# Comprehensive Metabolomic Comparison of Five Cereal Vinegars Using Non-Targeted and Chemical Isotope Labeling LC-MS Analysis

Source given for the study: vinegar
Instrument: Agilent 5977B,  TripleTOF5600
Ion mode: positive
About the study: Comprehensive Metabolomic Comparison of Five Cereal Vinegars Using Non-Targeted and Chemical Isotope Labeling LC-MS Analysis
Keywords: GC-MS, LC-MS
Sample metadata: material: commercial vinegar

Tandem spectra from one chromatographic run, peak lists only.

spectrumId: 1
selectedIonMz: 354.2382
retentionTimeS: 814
mz_values: [144.1021, 70.0668, 183.1484, 183.1060, 183.1158, 72.0833, 336.1386, 155.1174, 318.2467, 84.0440, 84.0541, 197.0961, 150.0499, 150.0949, 228.0579, 221.0875, 116.0675, 103.0625]
intensity_values: [1000, 703, 392, 96, 96, 73, 72, 59, 56, 47, 47, 44, 39, 39, 36, 35, 34, 32]

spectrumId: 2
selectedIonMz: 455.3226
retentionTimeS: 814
mz_values: [199.1825, 227.1786, 86.0994, 455.3181, 229.1512, 116.0712, 340.2613, 437.2325, 249.0754, 70.0679, 244.1026, 213.1289, 351.1576, 227.1551, 210.0998, 371.1843, 371.2006, 55.0562]
intensity_values: [1000, 864, 803, 590, 370, 263, 235, 222, 168, 160, 133, 124, 120, 96, 92, 82, 82, 79]

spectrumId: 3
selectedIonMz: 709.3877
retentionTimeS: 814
mz_values: [368.1570, 481.2411, 594.3253, 240.0994, 453.2501, 709.3925, 351.1313, 257.1242, 566.3369, 340.1616, 84.0443, 101.0705, 222.0835, 535.2185, 222.0937, 214.1580]
intensity_values: [1000, 928, 838, 241, 172, 165, 100, 78, 68, 64, 62, 42, 41, 40, 35, 35]

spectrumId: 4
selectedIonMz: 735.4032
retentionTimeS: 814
mz_values: [620.3374, 507.2531, 394.1725, 479.2603, 283.1405, 186.0868, 592.3496, 366.1723, 735.4127, 209.0908, 254.1468, 489.2417, 412.2750]
intensity_values: [1000, 929, 521, 294, 197, 116, 116, 92, 89, 85, 35, 32, 31]

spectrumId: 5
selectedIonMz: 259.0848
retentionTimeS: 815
mz_values: [195.0658, 213.0851, 213.0733, 119.0243, 56.9645, 71.9530, 177.0567, 173.0665, 77.0439, 130.0667, 72.0824, 128.0419, 124.9957, 105.0031, 197.0564, 120.0774, 115.0602, 69.0348]
intensity_values: [1000, 485, 463, 292, 265, 213, 133, 132, 117, 114, 113, 113, 112, 103, 94, 73, 72, 56]

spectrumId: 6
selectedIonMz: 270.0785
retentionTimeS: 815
mz_values: [224.1273, 211.0421, 168.0767, 181.0831, 197.1160, 165.0337, 229.0532, 156.0782, 252.1224, 167.0703, 183.0894, 182.0823, 208.0974, 155.0681, 209.1047, 70.9613, 182.0979, 195.0948]
intensity_values: [1000, 637, 473, 351, 296, 281, 278, 271, 251, 247, 240, 208, 167, 127, 123, 114, 110, 107]

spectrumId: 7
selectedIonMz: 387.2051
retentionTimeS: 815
mz_values: [213.0809, 195.0717, 231.0863, 86.0942, 228.1327, 201.1194, 147.0536, 369.2102, 304.0719, 181.0553]
intensity_values: [1000, 539, 69, 46, 45, 39, 39, 35, 32, 31]

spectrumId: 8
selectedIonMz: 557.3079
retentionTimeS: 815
mz_values: [270.1564, 260.1569, 171.0932, 298.1562, 144.0787, 411.2435, 147.0766, 130.0516, 199.0866, 154.0593, 223.1329, 144.1028, 539.3257, 539.3443, 521.3281, 266.1266, 262.0833, 308.1199]
intensity_values: [1000, 854, 627, 583, 468, 395, 331, 282, 238, 226, 194, 187, 181, 181, 178, 170, 168, 137]

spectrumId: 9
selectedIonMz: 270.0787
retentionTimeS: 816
mz_values: [224.1256, 168.0774, 181.0852, 211.0419, 156.0794, 182.0887, 197.1137, 252.1226, 167.0711, 196.1068, 165.0338, 241.1006, 183.0878, 184.0939, 242.1370, 209.1048, 208.0973, 253.0968]
intensity_values: [1000, 446, 434, 427, 418, 389, 340, 267, 198, 174, 166, 162, 158, 142, 137, 134, 116, 105]

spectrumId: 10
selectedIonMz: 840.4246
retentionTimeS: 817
mz_values: [840.4247, 244.1291, 469.2413, 226.1182, 597.2999, 616.3125, 452.2143, 147.0757, 486.2688, 373.1861, 694.3727, 227.1029, 120.0807, 70.0667, 115.0875]
intensity_values: [1000, 954, 919, 309, 244, 156, 156, 103, 53, 53, 45, 41, 37, 33, 30]

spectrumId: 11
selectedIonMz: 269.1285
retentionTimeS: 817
mz_values: [223.1210, 167.0720, 181.0872, 180.0804, 196.1102, 182.0843, 251.1156, 166.0644, 206.0942, 168.0742, 208.0975, 207.0927, 183.0907, 154.0643, 191.0712, 204.0791, 269.1295, 241.1321]
intensity_values: [1000, 832, 680, 558, 463, 332, 261, 234, 229, 195, 189, 182, 177, 167, 165, 121, 121, 113]

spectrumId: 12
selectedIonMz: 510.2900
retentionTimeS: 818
mz_values: [173.0904, 510.2896, 492.1712, 70.0679, 300.1884, 492.2743, 268.1312, 219.1123, 211.0737, 302.1520, 169.0971, 168.0857, 278.0906, 197.1275, 351.1810, 86.1039, 286.1724, 282.1093]
intensity_values: [1000, 217, 135, 119, 70, 67, 66, 60, 59, 53, 53, 52, 51, 43, 38, 38, 34, 34]

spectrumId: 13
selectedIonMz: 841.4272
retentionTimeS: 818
mz_values: [841.4261, 244.1299, 469.2431, 470.2374, 245.1277, 226.1183, 598.2979, 227.1197, 452.2027, 147.0767, 617.2906, 355.1785, 373.1781, 823.2559, 356.1599, 374.1828, 70.0677, 602.3111]
intensity_values: [1000, 678, 451, 359, 218, 175, 150, 122, 78, 54, 53, 52, 47, 39, 37, 37, 36, 34]

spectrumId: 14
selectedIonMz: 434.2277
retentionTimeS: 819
mz_values: [434.2331, 229.1530, 178.0863, 362.1648, 132.0823, 275.1400, 188.0392, 249.0892, 231.0749, 390.2459, 70.0659, 177.0952, 273.1347, 416.3142, 181.0971, 98.0598, 362.1806, 249.0743]
intensity_values: [1000, 563, 310, 168, 151, 107, 99, 76, 73, 64, 57, 54, 53, 49, 43, 40, 38, 38]

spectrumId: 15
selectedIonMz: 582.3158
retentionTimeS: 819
mz_values: [582.3169, 342.2445, 564.1776, 564.2952, 183.1536, 214.0857, 245.1101, 423.2256, 467.1999, 451.2252, 338.1364, 469.2192, 380.0925, 356.1648, 255.0982, 197.1199, 177.0539, 166.0771]
intensity_values: [1000, 334, 149, 116, 113, 102, 87, 86, 75, 74, 64, 60, 54, 53, 45, 39, 37, 36]

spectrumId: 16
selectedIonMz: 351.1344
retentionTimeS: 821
mz_values: [351.1339, 305.1274, 275.1162, 293.0961, 333.1210, 164.0683, 289.0961, 244.0977, 208.1087, 193.0782, 177.0482, 237.1044, 249.1016, 232.1052, 231.0923, 242.1409, 144.0844, 305.1102]
intensity_values: [1000, 334, 285, 238, 232, 142, 139, 122, 118, 114, 104, 95, 90, 87, 87, 76, 74, 72]

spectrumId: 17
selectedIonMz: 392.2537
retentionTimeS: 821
mz_values: [86.0978, 199.1791, 227.1736, 279.1675, 149.0242, 69.0714, 166.0859, 120.0809, 150.0269]
intensity_values: [1000, 758, 260, 126, 108, 82, 80, 79, 47]

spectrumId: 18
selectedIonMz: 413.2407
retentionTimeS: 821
mz_values: [395.2946, 189.1236, 143.1183, 86.0978, 377.2804, 132.1026, 225.1222, 240.0980, 84.0476, 147.0782, 395.2256, 359.2663, 342.2559, 395.1319, 189.0238, 129.0621, 351.2683, 205.0727]
intensity_values: [1000, 855, 719, 504, 481, 317, 283, 276, 254, 240, 236, 225, 220, 197, 191, 169, 149, 142]

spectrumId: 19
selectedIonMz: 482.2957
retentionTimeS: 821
mz_values: [226.1177, 339.2037, 482.2952, 198.1237, 70.0668, 144.1017, 257.1861, 115.0864, 464.1975, 322.1779, 225.1360, 129.0648, 311.2100, 289.0685]
intensity_values: [1000, 686, 518, 210, 191, 120, 108, 92, 70, 67, 56, 39, 37, 31]

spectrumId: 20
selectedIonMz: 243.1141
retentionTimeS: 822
mz_values: [98.0597, 70.0679, 115.0502, 165.0657, 69.0349, 118.0701, 117.0007, 197.0842, 55.0547]
intensity_values: [1000, 436, 419, 335, 217, 212, 211, 183, 48]

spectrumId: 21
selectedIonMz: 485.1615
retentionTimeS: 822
mz_values: [216.0696, 356.1263, 151.0374, 177.0999, 226.1237, 467.1617, 217.0842, 201.0616, 167.0205, 198.0552, 249.0567, 130.0478, 468.1217, 245.1135, 152.0528, 84.0473, 235.0986, 375.1057]
intensity_values: [1000, 453, 428, 351, 325, 311, 283, 272, 248, 236, 227, 219, 208, 188, 178, 165, 147, 139]

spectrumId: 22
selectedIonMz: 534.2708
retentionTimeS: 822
mz_values: [244.1290, 516.2166, 463.2247, 196.0850, 245.1267, 70.0687, 197.1120, 516.2478, 226.1184, 204.1288, 197.1289, 120.0803, 323.1637, 263.1353, 217.1237, 325.1800, 254.1513, 84.0457]
intensity_values: [1000, 559, 530, 345, 308, 289, 277, 224, 222, 211, 207, 189, 177, 160, 145, 89, 78, 45]

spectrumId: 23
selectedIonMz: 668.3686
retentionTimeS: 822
mz_values: [521.3176, 444.2417, 422.2488, 169.1336, 323.1815, 322.1747, 668.3715, 443.2388, 421.2355, 247.1273, 393.2551, 197.1233, 394.2633, 520.3185, 296.1790, 493.3094, 70.0683, 268.2038]
intensity_values: [1000, 422, 411, 333, 292, 292, 291, 277, 244, 236, 223, 202, 161, 143, 129, 125, 115, 102]

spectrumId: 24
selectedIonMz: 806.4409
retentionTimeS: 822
mz_values: [563.3173, 244.1307, 450.2265, 339.1998, 563.3387, 311.2119, 535.3115, 535.3336, 227.0967, 734.2825, 582.3049, 226.1238, 226.1114, 451.2718, 771.2083, 70.0685, 147.0780, 130.0499]
intensity_values: [1000, 894, 804, 443, 329, 270, 270, 203, 198, 198, 176, 164, 163, 124, 122, 110, 88, 83]

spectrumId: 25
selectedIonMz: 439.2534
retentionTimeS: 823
mz_values: [439.2589, 421.1978, 144.1041, 185.0997, 211.1387, 150.0500, 280.1595, 169.1308, 178.0547, 200.0254, 197.1318, 195.0824, 181.1029, 296.1887, 296.2130, 70.0702, 252.1642, 136.0728]
intensity_values: [1000, 452, 396, 350, 347, 337, 307, 286, 269, 208, 206, 205, 198, 189, 189, 184, 175, 171]

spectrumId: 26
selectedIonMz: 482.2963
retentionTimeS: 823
mz_values: [226.1195, 339.2031, 482.2967, 257.1794, 198.1223, 144.1028, 70.0669, 115.0852, 376.1548, 464.1533, 157.0622, 275.1168, 351.2047, 339.2274]
intensity_values: [1000, 633, 384, 227, 175, 164, 152, 125, 65, 54, 42, 41, 31, 31]

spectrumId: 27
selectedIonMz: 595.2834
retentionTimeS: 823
mz_values: [377.1911, 377.1734, 223.1108, 120.0789, 433.3221, 272.1516, 263.1308, 279.0999, 369.1032, 175.1111, 155.0819, 286.1819, 70.0658, 377.1577, 191.1133, 577.2471, 383.1874, 87.0589]
intensity_values: [1000, 711, 549, 503, 459, 394, 298, 246, 212, 146, 137, 124, 123, 107, 102, 88, 72, 69]

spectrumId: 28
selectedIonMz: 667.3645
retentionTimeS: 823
mz_values: [443.2480, 520.3093, 421.2336, 169.1345, 322.1784, 296.1950, 247.1283, 197.1246, 492.3290, 393.2589, 70.0674, 268.2012, 520.3386, 492.3048, 429.1055, 389.1151, 365.1567, 649.2759]
intensity_values: [1000, 844, 642, 443, 378, 372, 259, 256, 164, 158, 148, 121, 104, 101, 94, 90, 87, 87]

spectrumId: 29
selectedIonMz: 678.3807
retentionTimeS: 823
mz_values: [563.3182, 183.1499, 450.2369, 422.2372, 337.1512, 450.2576, 70.0655, 660.3354, 450.2065, 439.3007, 229.1518, 229.1586, 324.2419, 211.1468, 435.1717, 324.2086, 660.2484, 642.2344]
intensity_values: [1000, 944, 865, 721, 609, 234, 163, 134, 124, 109, 108, 98, 94, 85, 81, 70, 67, 66]

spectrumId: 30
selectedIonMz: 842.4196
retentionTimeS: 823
mz_values: [244.1269, 842.4322, 451.2790, 245.1344, 452.2816, 597.2994, 695.3480, 469.2337, 272.1678, 338.2067, 599.2879, 442.2630, 390.1992, 599.3080, 598.2773, 470.2560, 356.1533, 598.3005]
intensity_values: [1000, 539, 309, 221, 150, 142, 132, 126, 123, 122, 122, 114, 107, 102, 102, 99, 94, 92]

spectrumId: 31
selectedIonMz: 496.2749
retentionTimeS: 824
mz_values: [257.1819, 496.2805, 70.0667, 86.0992, 183.1433, 478.1752, 450.2323, 84.0460, 160.1345, 183.1178, 156.0795]
intensity_values: [1000, 263, 223, 121, 105, 99, 96, 92, 63, 49, 34]

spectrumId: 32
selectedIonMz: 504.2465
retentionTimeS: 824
mz_values: [311.1690, 86.0984, 177.0539, 294.1423, 120.0814, 339.1713, 441.2267, 504.2535, 276.1376, 259.1115, 450.1275, 334.1107, 166.0808, 242.0771, 183.1207, 389.2153, 165.0979, 276.1254]
intensity_values: [1000, 639, 636, 608, 582, 555, 447, 438, 412, 342, 301, 259, 228, 165, 144, 140, 137, 118]

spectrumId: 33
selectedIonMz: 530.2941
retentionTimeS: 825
mz_values: [272.1591, 263.1433, 70.0660, 320.1591, 255.1338, 175.1068, 158.0821, 183.1474, 120.0832, 127.0864, 155.0806, 303.1476, 170.0877, 443.2334, 286.0877, 512.2000, 84.0433, 183.1591]
intensity_values: [1000, 691, 395, 382, 332, 262, 210, 176, 109, 94, 78, 73, 68, 66, 53, 47, 43, 42]

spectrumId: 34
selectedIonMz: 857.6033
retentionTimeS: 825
mz_values: [429.3069, 245.1853, 298.2105, 185.1305, 86.0978, 451.2988, 451.2752, 411.3063, 253.1938, 157.1364, 857.6009, 374.1923]
intensity_values: [1000, 696, 376, 160, 100, 85, 76, 65, 61, 60, 59, 39]

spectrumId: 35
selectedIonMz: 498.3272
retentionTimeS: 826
mz_values: [336.2535, 318.2423, 215.1398, 245.1883, 86.0986, 70.0667, 284.1757, 453.2681, 480.2034, 339.1513, 478.2366, 190.1242, 183.1430, 181.0938, 270.1852, 462.2566, 213.1666, 480.2660]
intensity_values: [1000, 832, 746, 381, 292, 286, 217, 181, 173, 167, 160, 149, 137, 136, 127, 126, 116, 115]

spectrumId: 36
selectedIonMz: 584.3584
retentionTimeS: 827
mz_values: [245.1870, 453.2549, 492.2270, 538.1938, 453.2874, 566.2294, 341.2109, 228.1172, 244.1357, 70.0705, 494.1823, 209.0979, 582.3933, 86.0948, 294.1751, 566.1800, 548.3397, 255.0969]
intensity_values: [1000, 507, 487, 458, 425, 418, 406, 265, 247, 244, 227, 222, 212, 199, 188, 188, 154, 140]

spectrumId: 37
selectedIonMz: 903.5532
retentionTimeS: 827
mz_values: [451.2910, 475.2542, 338.2059, 451.1945]
intensity_values: [1000, 416, 84, 50]

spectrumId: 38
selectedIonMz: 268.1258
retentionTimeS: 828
mz_values: [194.1378, 222.1236, 151.0827, 80.0529, 240.1282, 166.0436, 124.0801, 169.0701, 109.0958, 106.0732, 150.0708, 55.0573, 93.0736, 81.0569, 79.0556]
intensity_values: [1000, 936, 735, 508, 463, 463, 266, 194, 187, 185, 147, 89, 58, 54, 53]

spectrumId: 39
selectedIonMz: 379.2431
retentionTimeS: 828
mz_values: [220.1528, 120.0817, 219.1501, 121.0799, 72.0827, 248.1433, 103.0521, 177.1611, 176.0621, 237.0622, 236.1332, 183.0559, 379.2393, 159.0823, 204.9575, 55.0567, 86.0951, 310.1276]
intensity_values: [1000, 850, 493, 412, 344, 228, 221, 154, 154, 134, 134, 118, 112, 110, 83, 65, 54, 51]

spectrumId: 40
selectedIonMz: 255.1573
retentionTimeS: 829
mz_values: [209.0802, 77.0397, 166.9896, 121.0724, 84.0497, 146.0629, 107.0748, 96.0509, 91.0582, 165.0757, 137.9933]
intensity_values: [1000, 607, 596, 507, 317, 279, 239, 226, 220, 148, 135]

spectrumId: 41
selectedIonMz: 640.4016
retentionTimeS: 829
mz_values: [183.1515, 299.1726, 211.1400, 396.2254, 317.1258, 622.3270, 481.3142, 271.1707, 324.2243, 622.3781, 430.2446, 430.2697, 381.2339, 70.0676, 228.1250, 469.2511, 213.1166, 199.1312]
intensity_values: [1000, 768, 706, 596, 478, 464, 453, 408, 353, 258, 257, 257, 242, 234, 218, 201, 181, 175]

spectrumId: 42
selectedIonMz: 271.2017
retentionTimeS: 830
mz_values: [158.1169, 70.0671, 86.0981, 116.0701, 69.0712, 144.0989]
intensity_values: [1000, 623, 195, 113, 58, 35]

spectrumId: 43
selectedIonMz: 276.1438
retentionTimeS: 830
mz_values: [86.0982, 158.1154, 164.0671, 102.0616, 55.9392, 148.9119, 147.9028, 121.0621, 174.0937, 161.0936, 70.0699]
intensity_values: [1000, 591, 150, 133, 55, 53, 53, 48, 39, 37, 37]

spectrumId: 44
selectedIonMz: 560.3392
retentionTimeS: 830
mz_values: [147.1026, 263.1299, 286.0886, 447.2531, 203.1430, 73.0636, 162.0910, 157.0921, 542.1890, 201.1175, 149.0515, 149.0739, 263.1467, 218.1251, 87.0423, 73.0736, 70.0663, 120.0835]
intensity_values: [1000, 634, 587, 551, 495, 445, 442, 435, 404, 369, 318, 318, 282, 256, 243, 223, 218, 190]

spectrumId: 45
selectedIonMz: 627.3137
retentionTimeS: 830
mz_values: [272.1595, 419.2213, 627.3098, 175.1071, 158.0802, 255.1348, 70.0666, 120.0806, 245.1277, 226.1175, 581.2595, 470.2287, 181.0974, 217.1340, 402.1900, 419.1541]
intensity_values: [1000, 517, 307, 211, 166, 152, 86, 74, 52, 52, 48, 44, 42, 41, 40, 34]

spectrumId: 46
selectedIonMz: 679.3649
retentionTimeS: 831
mz_values: [564.2990, 407.2621, 435.2597, 679.3626, 245.1136, 199.1822, 86.0982, 475.2586, 322.1728, 243.1319, 227.0996, 227.1787, 661.2767, 209.0898, 356.2191, 294.1924, 116.0723, 294.1805]
intensity_values: [1000, 583, 581, 382, 189, 184, 135, 132, 116, 101, 94, 67, 62, 61, 61, 59, 56, 41]

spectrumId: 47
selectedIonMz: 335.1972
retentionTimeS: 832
mz_values: [335.1968, 144.1019, 70.0675, 240.1607, 81.0354, 142.0858, 166.1183, 187.0842, 299.1909, 254.1154, 96.0436, 317.1331, 160.0700, 97.0687, 161.0585, 199.1322, 131.0000, 98.0980]
intensity_values: [1000, 438, 335, 245, 228, 211, 197, 186, 163, 151, 139, 95, 90, 87, 67, 67, 54, 53]

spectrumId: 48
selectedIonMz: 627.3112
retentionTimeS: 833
mz_values: [272.1603, 419.2286, 175.1069, 158.0821, 255.1336, 120.0811, 70.0668, 245.1277, 217.1363, 373.1886, 425.2043, 610.2911, 402.1975, 211.1458, 259.1740, 262.1530, 181.0905]
intensity_values: [1000, 494, 261, 164, 153, 133, 89, 62, 40, 38, 38, 38, 37, 35, 34, 32, 31]

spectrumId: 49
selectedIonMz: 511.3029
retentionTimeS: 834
mz_values: [511.2993, 482.2722, 211.1405, 156.0739, 482.2947, 156.0846, 144.0788, 144.0987, 173.1050, 168.0779, 185.1044, 127.0585, 396.2025, 354.1821, 186.1032, 173.1121, 295.1142, 72.0789]
intensity_values: [1000, 246, 185, 164, 134, 115, 98, 86, 81, 79, 69, 69, 61, 58, 56, 54, 53, 52]

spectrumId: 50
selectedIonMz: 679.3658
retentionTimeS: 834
mz_values: [679.3574, 564.3006, 407.2622, 245.1127, 435.2609, 294.1806, 86.0986, 199.1829, 457.1369, 635.2789, 435.2420, 662.3082, 181.0990, 551.3096, 243.1314, 227.1012, 227.1762, 474.1868]
intensity_values: [1000, 984, 914, 562, 423, 246, 169, 168, 145, 107, 106, 87, 80, 80, 79, 77, 77, 74]

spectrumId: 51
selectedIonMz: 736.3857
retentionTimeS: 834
mz_values: [621.3145, 508.2401, 497.2396, 575.2590, 718.3262, 395.1631, 187.0717, 395.1466, 718.3010, 300.1490, 621.2627, 480.2548, 706.3079, 170.0429, 593.3237, 480.2325, 209.0900, 336.1771]
intensity_values: [1000, 600, 411, 312, 192, 184, 178, 136, 122, 99, 98, 96, 96, 89, 80, 78, 71, 69]

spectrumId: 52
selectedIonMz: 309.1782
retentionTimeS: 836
mz_values: [145.0285, 177.0532, 196.0979, 309.1738, 159.0083, 216.0603, 117.0350, 165.0820, 149.0645, 229.0756, 220.0856, 190.0758, 166.0575, 159.0212, 84.0437, 137.0994, 144.0842, 133.0947]
intensity_values: [1000, 839, 793, 791, 210, 196, 180, 171, 163, 151, 148, 138, 129, 126, 122, 117, 80, 77]

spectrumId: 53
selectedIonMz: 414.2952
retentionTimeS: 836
mz_values: [142.1232, 255.2097, 70.0666, 301.1995, 86.0927, 317.2092, 283.1982, 227.1030, 216.1060, 368.0959, 340.1753, 182.0994, 152.0660, 221.1295, 121.0672, 116.0691, 414.2950, 244.0959]
intensity_values: [1000, 583, 441, 218, 210, 179, 169, 152, 148, 145, 139, 136, 124, 112, 111, 108, 102, 79]

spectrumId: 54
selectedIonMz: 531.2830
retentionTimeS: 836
mz_values: [531.2833, 416.2083, 360.2001, 144.0993, 275.1349, 241.1557, 263.1373, 70.0656, 211.1389, 178.0886, 86.0951, 126.0576, 360.1855, 459.2210, 70.0711, 303.1279, 364.1487, 190.0450]
intensity_values: [1000, 444, 328, 303, 217, 214, 211, 199, 190, 174, 168, 163, 138, 124, 115, 114, 111, 110]

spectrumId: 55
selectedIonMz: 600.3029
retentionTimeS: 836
mz_values: [233.1270, 376.1875, 322.1757, 457.2373, 485.2348, 261.1212, 70.0668, 239.1391, 279.1324, 136.0724, 229.1536, 116.0719, 197.1309, 225.1205, 582.2645, 164.0744, 321.1460, 243.1693]
intensity_values: [1000, 816, 801, 761, 596, 510, 355, 175, 141, 129, 123, 91, 87, 67, 60, 35, 35, 35]

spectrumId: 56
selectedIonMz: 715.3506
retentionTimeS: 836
mz_values: [476.2580, 475.2495, 715.3607, 697.3510, 315.1813, 281.1464, 581.2941, 360.1980, 582.2674, 246.1375, 379.1948, 697.3002, 314.1788, 342.1877, 217.1267, 554.2747, 697.2337, 343.1937]
intensity_values: [1000, 453, 341, 174, 149, 147, 141, 125, 124, 103, 93, 87, 78, 74, 70, 69, 58, 54]

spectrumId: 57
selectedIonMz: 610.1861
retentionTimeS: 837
mz_values: [355.0689, 221.0791, 281.0433, 592.2194, 266.9988, 400.9818, 592.1559, 400.9967, 326.9677, 147.0644, 281.0566, 495.1810, 241.1613, 371.0932, 154.0838, 151.0838, 221.1022, 610.1921]
intensity_values: [1000, 483, 427, 339, 329, 310, 301, 248, 140, 122, 117, 103, 96, 89, 77, 76, 69, 57]

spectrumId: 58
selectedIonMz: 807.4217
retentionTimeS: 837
mz_values: [807.4137, 579.2913, 692.3593, 551.2983, 368.1500, 466.2061, 692.3835, 579.2527, 229.1525, 465.2175, 369.1618, 763.3104, 534.2697, 578.2970, 244.1325, 355.1585, 240.1015, 227.0966]
intensity_values: [1000, 710, 389, 329, 284, 277, 255, 178, 177, 159, 157, 150, 144, 140, 134, 103, 90, 82]

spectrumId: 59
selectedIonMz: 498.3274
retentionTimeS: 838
mz_values: [270.1765, 342.2458, 86.0977, 355.2802, 183.1463, 383.2718, 70.0682, 480.2043, 116.0687, 229.1531, 211.1429, 129.0980, 215.1377, 254.1457, 385.1332, 367.2468, 230.1587, 498.3294]
intensity_values: [1000, 693, 605, 485, 443, 412, 411, 410, 378, 353, 323, 253, 240, 187, 184, 179, 177, 157]

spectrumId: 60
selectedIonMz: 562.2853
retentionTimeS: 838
mz_values: [562.2817, 449.1996, 336.1188, 431.1811, 403.1981, 318.1048, 231.0754, 544.2676, 373.1859, 249.0834, 544.3057, 247.1100, 431.2080, 306.0944, 544.2151, 334.1441, 116.0733, 70.0692]
intensity_values: [1000, 266, 189, 65, 59, 56, 45, 32, 19, 19, 17, 16, 14, 13, 12, 9, 9, 8]

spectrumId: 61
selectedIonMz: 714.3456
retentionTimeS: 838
mz_values: [475.2518, 581.2858, 314.1938, 245.1254, 342.1806, 696.3559, 581.2388, 378.2033, 217.1280, 457.2345, 337.1425, 453.2646, 281.1483, 167.1190, 696.3231, 240.0930, 696.1705]
intensity_values: [1000, 231, 141, 140, 113, 79, 64, 64, 62, 60, 55, 50, 50, 49, 46, 34, 33]

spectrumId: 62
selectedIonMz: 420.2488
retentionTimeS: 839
mz_values: [307.1623, 210.1118, 70.0673, 402.2113, 193.0872, 183.1445, 402.1476, 384.3443, 211.1467, 149.0284, 136.0714, 86.0983, 280.0779, 233.1239, 402.1816, 177.0549, 155.0656, 136.0834]
intensity_values: [1000, 382, 281, 138, 96, 93, 92, 90, 75, 70, 67, 58, 58, 52, 46, 46, 43, 40]

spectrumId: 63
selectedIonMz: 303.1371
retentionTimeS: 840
mz_values: [255.1319, 227.1373, 199.1060, 171.1074, 158.0939, 181.1349, 86.0972, 114.0538, 124.0788, 152.1028, 70.0711, 142.0504, 189.1032, 183.1254, 171.1232, 159.0796, 156.0909, 143.0448]
intensity_values: [1000, 267, 231, 203, 140, 67, 55, 53, 51, 49, 44, 39, 36, 36, 34, 33, 33, 32]

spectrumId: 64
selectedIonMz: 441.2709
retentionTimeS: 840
mz_values: [86.0978, 282.1815, 185.1694, 357.1976, 328.1752, 198.1048, 72.0802, 177.0548, 423.1088, 213.1640, 199.1840, 70.0683, 328.1963, 269.1859, 265.1515, 151.0387, 145.0191, 143.0764]
intensity_values: [1000, 664, 492, 390, 374, 291, 278, 275, 212, 201, 194, 144, 125, 113, 112, 85, 83, 82]

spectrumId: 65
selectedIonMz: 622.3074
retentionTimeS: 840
mz_values: [263.1371, 622.3064, 604.2729, 243.0988, 261.1019, 509.2083, 70.0682, 352.1971, 342.1526, 291.0921, 282.1045, 225.0901, 314.1716, 225.0798, 492.0910, 491.1961, 72.0812, 366.1120]
intensity_values: [1000, 499, 277, 166, 162, 141, 100, 94, 93, 86, 84, 75, 67, 56, 56, 56, 53, 48]

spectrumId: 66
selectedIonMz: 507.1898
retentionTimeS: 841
mz_values: [463.2007, 507.1919, 281.0617, 366.1257, 461.1914, 394.1284, 463.2647, 251.0551, 350.1077, 335.1512, 489.2584, 70.0682, 281.0479, 368.1361, 350.1240, 211.0133, 463.1736, 461.7381]
intensity_values: [1000, 742, 363, 259, 174, 161, 117, 107, 101, 99, 90, 85, 79, 78, 76, 59, 58, 58]

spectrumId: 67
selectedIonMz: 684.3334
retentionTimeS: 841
mz_values: [684.3313, 327.1446, 440.2284, 245.1146, 171.0912, 358.1948, 144.0792, 310.1174, 216.1130, 199.0867, 182.0565, 70.0665, 524.2289, 280.1284, 299.1428, 429.0788, 299.1588, 154.0652]
intensity_values: [1000, 619, 538, 389, 385, 201, 170, 117, 41, 35, 34, 29, 29, 28, 28, 25, 25, 21]

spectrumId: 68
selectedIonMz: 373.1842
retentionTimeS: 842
mz_values: [170.0582, 268.9962, 357.0704, 252.9699, 267.0026, 283.0421, 142.0633, 73.0479, 250.9894, 341.0337, 224.9281, 373.1890, 267.9992, 344.1588, 269.1241, 72.0834, 140.0455, 171.0881]
intensity_values: [1000, 453, 232, 184, 146, 145, 130, 124, 94, 92, 89, 83, 76, 74, 71, 68, 67, 65]

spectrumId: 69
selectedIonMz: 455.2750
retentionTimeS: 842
mz_values: [229.1502, 116.0704, 455.2733, 86.0981, 70.0666, 87.1012, 227.1784, 117.0736, 199.1815, 198.1334, 340.2106, 199.1307, 197.1318, 230.1588, 340.2653, 264.1184, 446.1704, 118.0768]
intensity_values: [1000, 495, 493, 458, 396, 282, 250, 250, 224, 193, 186, 163, 142, 109, 107, 94, 91, 86]

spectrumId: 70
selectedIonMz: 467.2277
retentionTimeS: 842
mz_values: [263.1351, 70.0670, 320.1649, 221.0949, 352.1680, 243.0916, 377.0804, 86.0979, 324.1870, 299.0823, 120.0786, 263.1520, 241.1658, 155.0811, 262.1736, 127.0848, 449.1310, 347.1357]
intensity_values: [1000, 963, 866, 556, 526, 291, 290, 277, 269, 259, 246, 242, 232, 186, 181, 169, 158, 139]

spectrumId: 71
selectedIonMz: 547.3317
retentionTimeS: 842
mz_values: [275.1576, 303.1527, 162.0741, 547.3344, 189.0887, 116.0747, 245.1925, 529.2781, 179.0501, 173.1269, 257.1457, 529.3517, 167.0908, 86.0982, 333.0899, 229.1472]
intensity_values: [1000, 584, 563, 358, 273, 239, 192, 158, 82, 81, 74, 70, 59, 57, 56, 46]

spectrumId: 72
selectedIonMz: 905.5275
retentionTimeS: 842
mz_values: [453.2668, 338.2047, 116.0676, 453.2047, 475.2510, 452.2333]
intensity_values: [1000, 147, 126, 109, 50, 36]

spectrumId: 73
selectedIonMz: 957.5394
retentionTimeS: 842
mz_values: [957.5352, 575.2820, 646.3258, 808.4676, 695.3945, 213.1557, 745.4032, 954.5231, 505.2190, 505.2883, 426.2153, 497.2674, 677.3796, 313.1460, 954.4773, 608.3665, 185.1694, 790.4811]
intensity_values: [1000, 226, 108, 100, 57, 47, 44, 30, 29, 25, 25, 21, 21, 20, 20, 20, 20, 18]

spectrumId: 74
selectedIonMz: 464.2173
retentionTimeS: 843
mz_values: [446.2794, 120.0837, 406.1950, 351.1504, 217.0964, 446.1929, 175.0906, 86.0941, 352.1667, 334.6669, 131.0844, 72.0795, 70.0688]
intensity_values: [1000, 973, 716, 666, 523, 500, 470, 329, 222, 217, 136, 101, 99]
